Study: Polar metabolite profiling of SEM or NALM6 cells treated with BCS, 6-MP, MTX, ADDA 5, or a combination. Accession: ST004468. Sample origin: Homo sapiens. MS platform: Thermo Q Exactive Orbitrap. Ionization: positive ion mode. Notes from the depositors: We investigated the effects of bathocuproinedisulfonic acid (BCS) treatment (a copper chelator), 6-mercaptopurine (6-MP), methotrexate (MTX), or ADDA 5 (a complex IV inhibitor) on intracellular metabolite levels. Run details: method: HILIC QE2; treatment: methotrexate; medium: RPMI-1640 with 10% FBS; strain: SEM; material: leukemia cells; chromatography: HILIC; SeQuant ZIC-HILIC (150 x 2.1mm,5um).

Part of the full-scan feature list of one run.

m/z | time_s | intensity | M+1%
155.081 | 689 | 1.8e5 | -
365.069 | 691 | 5.7e5 | -
360.113 | 691 | 2.9e5 | -
243.050 | 691 | 1.5e5 | -
156.029 | 691 | 1.5e5 | -
495.109 | 691 | 1.5e5 | -
252.993 | 692 | 2.9e5 | -
262.056 | 692 | 1.4e5 | -
230.027 | 694 | 1.3e6 | -
147.029 | 694 | 9.1e5 | -
350.155 | 694 | 5.1e5 | 18
343.053 | 694 | 2.8e5 | -
129.018 | 694 | 2.8e5 | -
287.087 | 694 | 2.6e5 | -
631.169 | 694 | 1.7e5 | -
242.642 | 695 | 1.1e6 | 27
484.276 | 695 | 1.6e5 | -
430.092 | 695 | 1.4e5 | -
189.051 | 697 | 7.9e5 | -
470.114 | 697 | 2.1e5 | -
207.061 | 698 | 4.1e5 | -
404.024 | 698 | 2.8e5 | -
162.040 | 698 | 2.3e5 | -
513.120 | 698 | 1.6e5 | -
231.061 | 700 | 7.2e5 | 10
181.008 | 700 | 5.5e5 | -
253.103 | 701 | 8.3e5 | -
451.119 | 701 | 3.8e5 | -
246.001 | 701 | 2.9e5 | -
645.130 | 701 | 1.7e5 | -
361.087 | 703 | 3.2e5 | -
618.072 | 704 | 2.8e5 | -
537.038 | 704 | 1.9e5 | -
474.085 | 706 | 2.3e5 | -
410.092 | 706 | 1.8e5 | -
236.124 | 707 | 6.7e5 | 12
469.130 | 707 | 2.2e5 | -
346.087 | 708 | 3.5e5 | -
598.000 | 708 | 3.2e5 | -
617.947 | 708 | 2.2e5 | -
434.092 | 708 | 2.1e5 | -
275.051 | 708 | 1.9e5 | -
211.019 | 708 | 1.6e5 | -
706.225 | 708 | 1.4e5 | -
444.078 | 708 | 1.3e5 | -
437.105 | 708 | 1.3e5 | -
260.040 | 710 | 1.0e6 | 9
383.092 | 710 | 4.1e5 | 15
740.009 | 710 | 3.6e5 | 39
386.080 | 710 | 3.4e5 | -
336.092 | 710 | 2.9e5 | -
302.098 | 710 | 2.7e5 | -
405.075 | 710 | 1.7e5 | -
274.066 | 710 | 1.5e5 | -
319.077 | 711 | 4.8e5 | -
320.108 | 711 | 3.5e5 | -
174.998 | 711 | 3.3e5 | -
233.027 | 711 | 3.0e5 | -
172.024 | 711 | 2.2e5 | -
268.066 | 711 | 2.0e5 | -
446.092 | 711 | 1.5e5 | -
238.038 | 711 | 1.4e5 | -
360.053 | 713 | 2.8e5 | -
613.158 | 713 | 2.7e5 | 34
269.038 | 713 | 2.3e5 | -
240.050 | 713 | 1.6e5 | -
229.045 | 714 | 1.3e6 | 9
244.045 | 714 | 7.7e5 | 11
395.092 | 714 | 2.1e5 | -
220.093 | 714 | 1.9e5 | -
348.075 | 714 | 1.6e5 | -
443.051 | 716 | 5.7e5 | 23
338.071 | 716 | 4.4e5 | -
165.051 | 716 | 3.7e5 | -
323.045 | 716 | 3.4e5 | -
465.033 | 716 | 3.0e5 | 24
226.034 | 716 | 2.3e5 | -
124.024 | 716 | 1.4e5 | -
211.035 | 716 | 1.3e5 | -
164.067 | 717 | 1.0e6 | 11
289.066 | 717 | 3.2e5 | -
82.014 | 717 | 3.1e5 | -
200.040 | 717 | 1.3e5 | -
123.040 | 719 | 1.6e6 | 13
144.066 | 719 | 1.3e6 | 7
195.025 | 719 | 8.4e5 | -
619.165 | 719 | 6.8e5 | 23
348.055 | 719 | 6.2e5 | 15
115.039 | 719 | 2.4e5 | -
236.051 | 719 | 1.9e5 | -
156.991 | 719 | 1.8e5 | -
259.092 | 719 | 1.3e5 | -
197.023 | 719 | 1.3e5 | -
176.103 | 720 | 3.1e5 | -
618.198 | 720 | 2.1e5 | -
265.066 | 720 | 1.4e5 | -
706.367 | 720 | 1.3e5 | -
388.048 | 722 | 8.9e5 | 13
344.058 | 722 | 3.1e5 | -
203.150 | 722 | 1.4e5 | -
590.089 | 722 | 1.3e5 | -
126.055 | 723 | 1.5e6 | -
617.821 | 723 | 2.1e5 | 51
705.938 | 723 | 1.3e5 | -
500.125 | 725 | 1.3e5 | -
263.087 | 726 | 3.1e5 | -
180.078 | 726 | 1.4e5 | -
245.077 | 728 | 2.1e5 | -
249.071 | 729 | 2.5e5 | -
706.081 | 731 | 2.0e5 | -
716.981 | 732 | 2.8e5 | 32
613.125 | 732 | 2.6e5 | -
502.002 | 734 | 1.4e6 | 11
523.971 | 734 | 3.8e5 | 18
97.029 | 734 | 1.6e5 | -
547.972 | 735 | 1.2e6 | 24
444.031 | 735 | 5.3e5 | 12
506.960 | 735 | 3.6e5 | -
475.083 | 735 | 1.8e5 | -
528.941 | 735 | 1.4e5 | -
621.938 | 735 | 1.3e5 | -
528.926 | 737 | 1.7e5 | 30
337.076 | 738 | 2.4e5 | -
384.076 | 740 | 5.2e5 | 13
417.969 | 740 | 2.1e5 | -
320.061 | 741 | 8.9e5 | 13
439.939 | 741 | 1.5e5 | -
389.032 | 743 | 1.6e5 | -
245.040 | 743 | 1.5e5 | -
356.082 | 743 | 1.4e5 | -
301.066 | 743 | 1.4e5 | -
297.056 | 744 | 1.9e5 | -
256.030 | 744 | 1.7e5 | -
305.061 | 744 | 1.4e5 | -
176.995 | 744 | 1.3e5 | -
215.016 | 746 | 2.8e5 | -
363.066 | 749 | 1.1e6 | 12
396.076 | 749 | 2.2e5 | -
606.084 | 749 | 1.7e5 | -
621.192 | 749 | 1.5e5 | -
362.082 | 750 | 3.4e5 | 15
461.103 | 753 | 1.6e5 | -
505.959 | 755 | 9.2e5 | -
546.988 | 755 | 2.0e5 | -
527.940 | 756 | 1.4e5 | -
507.961 | 756 | 1.4e5 | -
709.647 | 758 | 1.6e5 | -
621.317 | 759 | 1.8e5 | 39
378.066 | 759 | 1.8e5 | -
271.006 | 761 | 1.3e5 | -
361.039 | 762 | 4.7e5 | 15
709.790 | 762 | 2.9e5 | -
383.021 | 762 | 2.3e5 | -
335.071 | 762 | 1.7e5 | -
507.109 | 762 | 1.4e5 | -
306.093 | 764 | 1.2e6 | 11
328.075 | 764 | 7.7e5 | 11
263.087 | 764 | 5.6e5 | 11
319.065 | 764 | 4.1e5 | -
248.040 | 764 | 2.8e5 | -
621.443 | 764 | 1.7e5 | -
993.505 | 764 | 1.7e5 | -
189.160 | 766 | 1.7e5 | -
398.092 | 767 | 1.8e5 | -
392.081 | 767 | 1.7e5 | -
403.061 | 767 | 1.7e5 | -
369.249 | 767 | 1.5e5 | -
243.965 | 769 | 4.2e5 | -
359.058 | 769 | 4.1e5 | -
828.423 | 770 | 2.0e5 | -
827.921 | 770 | 1.7e5 | 157
993.706 | 770 | 1.5e5 | -
304.023 | 770 | 1.4e5 | -
402.087 | 772 | 4.4e5 | 14
424.101 | 772 | 3.6e5 | 18
993.305 | 772 | 1.3e5 | 31
407.042 | 773 | 5.1e5 | 14
710.076 | 773 | 4.2e5 | -
480.098 | 773 | 4.1e5 | 21
485.053 | 773 | 2.8e5 | 21
463.071 | 773 | 2.6e5 | 26
321.045 | 773 | 1.9e5 | -
710.363 | 773 | 1.8e5 | -
333.092 | 775 | 9.5e5 | 12
709.933 | 775 | 4.5e5 | -
710.220 | 775 | 3.2e5 | -
828.089 | 775 | 2.4e5 | -
621.568 | 775 | 1.3e5 | -
710.506 | 776 | 1.5e5 | -
334.076 | 778 | 8.3e5 | 13
406.058 | 779 | 2.6e5 | 15
133.097 | 781 | 5.0e5 | -
116.071 | 781 | 3.8e5 | -
301.055 | 781 | 1.3e5 | -
253.103 | 784 | 2.6e5 | 10
162.961 | 787 | 1.3e5 | -
339.055 | 788 | 1.7e5 | -
586.993 | 791 | 3.2e5 | -
523.998 | 793 | 1.5e6 | 12
545.965 | 793 | 6.1e5 | 27
152.057 | 793 | 1.3e5 | -
327.034 | 794 | 2.8e5 | 14
171.029 | 794 | 2.5e5 | -
482.114 | 794 | 2.5e5 | -
563.977 | 794 | 2.1e5 | 22
405.009 | 794 | 1.8e5 | -
345.045 | 796 | 1.3e6 | 14
380.082 | 796 | 7.2e5 | 13
401.011 | 796 | 4.1e5 | 14
386.071 | 796 | 2.5e5 | 18
153.018 | 796 | 1.8e5 | -
358.076 | 796 | 1.6e5 | -
341.047 | 796 | 1.4e5 | -
317.050 | 797 | 2.7e5 | 15
407.019 | 799 | 1.7e5 | -
347.072 | 802 | 1.2e6 | 13
144.102 | 802 | 1.4e5 | -
369.053 | 803 | 3.4e5 | 12
161.129 | 805 | 2.1e5 | -
188.176 | 808 | 4.7e5 | -
520.105 | 808 | 1.8e5 | -
331.029 | 809 | 2.6e5 | -
366.066 | 811 | 9.2e5 | 13
371.021 | 811 | 6.4e5 | 15
393.003 | 813 | 1.3e5 | -
348.056 | 816 | 1.5e5 | -
301.055 | 822 | 1.5e5 | -
164.920 | 828 | 1.7e5 | -
347.071 | 836 | 5.2e5 | 16
246.181 | 837 | 4.4e5 | 15
464.007 | 837 | 2.5e5 | 14
360.032 | 839 | 1.4e6 | 14
155.127 | 839 | 1.2e6 | -
276.071 | 839 | 1.1e6 | 10
194.045 | 839 | 9.8e5 | 9
366.040 | 839 | 9.2e5 | 13
286.055 | 839 | 7.0e5 | 13
212.055 | 839 | 6.5e5 | 10
258.060 | 839 | 5.5e5 | 11
687.110 | 839 | 2.5e5 | 26
441.134 | 839 | 2.1e5 | 17
240.050 | 839 | 2.1e5 | -
474.085 | 839 | 1.9e5 | 26
166.050 | 839 | 1.4e5 | -
176.034 | 839 | 1.4e5 | -
73.902 | 839 | 1.3e5 | -
388.022 | 840 | 2.3e5 | 11
385.072 | 840 | 2.1e5 | -
203.103 | 843 | 1.7e5 | -
130.086 | 846 | 9.7e5 | 7
147.113 | 848 | 8.6e5 | 7
403.048 | 848 | 1.6e5 | -
154.124 | 851 | 1.3e5 | -
177.109 | 852 | 1.6e5 | -
199.091 | 852 | 1.5e5 | -
128.953 | 871 | 3.9e5 | -
74.096 | 872 | 1.1e6 | -
366.066 | 872 | 2.0e5 | 15
70.065 | 874 | 2.1e5 | -
371.021 | 874 | 1.6e5 | -
138.105 | 875 | 1.8e5 | -
130.097 | 879 | 6.8e5 | 6
175.111 | 879 | 3.6e5 | -
175.127 | 879 | 2.9e5 | -
177.123 | 879 | 1.9e5 | -
175.108 | 879 | 1.6e5 | -
74.096 | 880 | 1.1e6 | -
70.065 | 880 | 2.7e5 | -
238.115 | 880 | 1.4e5 | -
158.092 | 882 | 1.1e6 | 7
197.101 | 882 | 1.0e6 | 6
219.083 | 882 | 4.5e5 | 9
116.071 | 882 | 2.4e5 | -
167.104 | 883 | 3.0e5 | -
138.105 | 883 | 2.4e5 | -
179.090 | 883 | 1.7e5 | -
184.124 | 885 | 8.8e5 | -
176.116 | 885 | 7.7e5 | 6
175.112 | 885 | 3.5e5 | -
207.109 | 885 | 3.2e5 | -
184.130 | 885 | 3.1e5 | -
229.091 | 885 | 1.8e5 | -
185.118 | 886 | 1.4e5 | -
119.086 | 888 | 3.1e5 | -
191.164 | 888 | 1.3e5 | -
175.113 | 889 | 3.0e5 | -
128.953 | 891 | 4.6e5 | -
521.064 | 894 | 3.6e5 | 25
543.046 | 895 | 1.3e5 | 46
159.076 | 903 | 1.5e5 | -
74.096 | 922 | 1.2e6 | -
456.938 | 951 | 4.0e5 | 18
430.000 | 951 | 2.4e5 | 22
434.956 | 953 | 2.3e5 | 18
207.098 | 963 | 1.4e5 | -
276.195 | 976 | 1.0e6 | -
339.264 | 976 | 1.5e5 | -
236.124 | 980 | 1.7e5 | -
798.997 | 984 | 1.9e5 | 32
176.103 | 987 | 7.6e5 | -
277.199 | 996 | 2.3e5 | -
177.106 | 1016 | 2.1e5 | -
128.953 | 1022 | 1.1e6 | -
177.087 | 1022 | 2.0e5 | -
142.939 | 1024 | 1.9e5 | -
128.954 | 1041 | 1.3e6 | -
164.103 | 1041 | 1.8e5 | -
163.071 | 1046 | 1.6e6 | 5
149.023 | 1050 | 1.1e6 | -
128.953 | 1058 | 1.7e6 | -
374.903 | 1061 | 1.4e5 | -
135.076 | 1071 | 1.7e5 | -
149.023 | 1074 | 1.0e6 | -
163.112 | 1086 | 1.4e5 | -
296.925 | 1091 | 1.5e5 | -
143.040 | 1092 | 1.7e5 | -
164.921 | 1094 | 6.7e5 | -
186.944 | 1094 | 4.2e5 | 14
144.927 | 1094 | 3.5e5 | -
204.913 | 1094 | 3.0e5 | -
164.930 | 1094 | 1.5e5 | -
226.936 | 1095 | 2.9e5 | 12
270.884 | 1095 | 2.0e5 | -
186.912 | 1095 | 1.4e5 | -
292.908 | 1097 | 3.3e5 | 12
310.877 | 1097 | 2.6e5 | -
358.880 | 1097 | 2.1e5 | -
376.848 | 1097 | 2.0e5 | -
464.844 | 1097 | 1.9e5 | -
398.872 | 1097 | 1.5e5 | -
416.840 | 1097 | 1.4e5 | -
149.023 | 1107 | 1.2e6 | -
128.916 | 1107 | 2.6e5 | -
203.223 | 1107 | 1.4e5 | -
128.968 | 1109 | 3.0e5 | -
180.964 | 1109 | 1.4e5 | -
128.993 | 1112 | 5.0e5 | -
129.139 | 1112 | 4.3e5 | -
72.081 | 1112 | 2.6e5 | -
128.914 | 1113 | 8.2e5 | -
84.963 | 1113 | 5.4e5 | -
128.936 | 1113 | 4.4e5 | -
762.764 | 1113 | 4.1e5 | -
75.200 | 1113 | 1.7e5 | -
72.757 | 1113 | 1.3e5 | -
234.908 | 1115 | 7.4e5 | -
593.806 | 1115 | 6.6e5 | -
169.980 | 1115 | 4.0e5 | -
315.905 | 1115 | 2.5e5 | -
519.822 | 1115 | 2.5e5 | -
250.948 | 1115 | 2.2e5 | -
358.880 | 1115 | 2.1e5 | -
234.823 | 1115 | 1.6e5 | -
112.112 | 1115 | 1.6e5 | -
128.960 | 1116 | 1.6e6 | -
382.878 | 1116 | 1.5e6 | -
571.850 | 1116 | 5.3e5 | 57
531.832 | 1116 | 5.3e5 | -
115.123 | 1116 | 2.4e5 | -
610.767 | 1116 | 2.0e5 | -
77.642 | 1116 | 1.9e5 | -
306.263 | 1116 | 1.9e5 | -
615.311 | 1116 | 1.8e5 | -
539.847 | 1118 | 1.2e6 | -
603.819 | 1118 | 1.2e6 | -
128.946 | 1118 | 9.1e5 | -
667.792 | 1118 | 8.4e5 | -
813.774 | 1118 | 7.7e5 | -
731.751 | 1118 | 7.5e5 | -
316.920 | 1118 | 6.0e5 | -
128.964 | 1118 | 5.9e5 | -
888.738 | 1118 | 4.4e5 | -
660.777 | 1118 | 4.3e5 | -
559.855 | 1118 | 4.3e5 | -
761.793 | 1118 | 3.7e5 | -
393.863 | 1118 | 3.6e5 | -
128.939 | 1118 | 3.5e5 | -
919.737 | 1118 | 3.1e5 | -
510.851 | 1118 | 2.7e5 | -
311.219 | 1118 | 2.5e5 | -
907.275 | 1118 | 2.5e5 | -
104.008 | 1118 | 2.4e5 | -
234.077 | 1118 | 2.2e5 | -
74.060 | 1118 | 1.5e5 | -
84.970 | 1118 | 1.5e5 | -
111.710 | 1118 | 1.5e5 | -
519.839 | 1119 | 1.5e6 | -
435.855 | 1119 | 1.1e6 | -
687.800 | 1119 | 1.1e6 | -
866.758 | 1119 | 9.3e5 | -
583.810 | 1119 | 8.4e5 | -
802.782 | 1119 | 8.4e5 | -
937.775 | 1119 | 7.2e5 | -
778.827 | 1119 | 6.8e5 | -
771.782 | 1119 | 6.3e5 | -
784.734 | 1119 | 5.1e5 | -
625.801 | 1119 | 5.0e5 | -
504.804 | 1119 | 4.9e5 | -
356.913 | 1119 | 4.8e5 | -
497.855 | 1119 | 4.8e5 | -
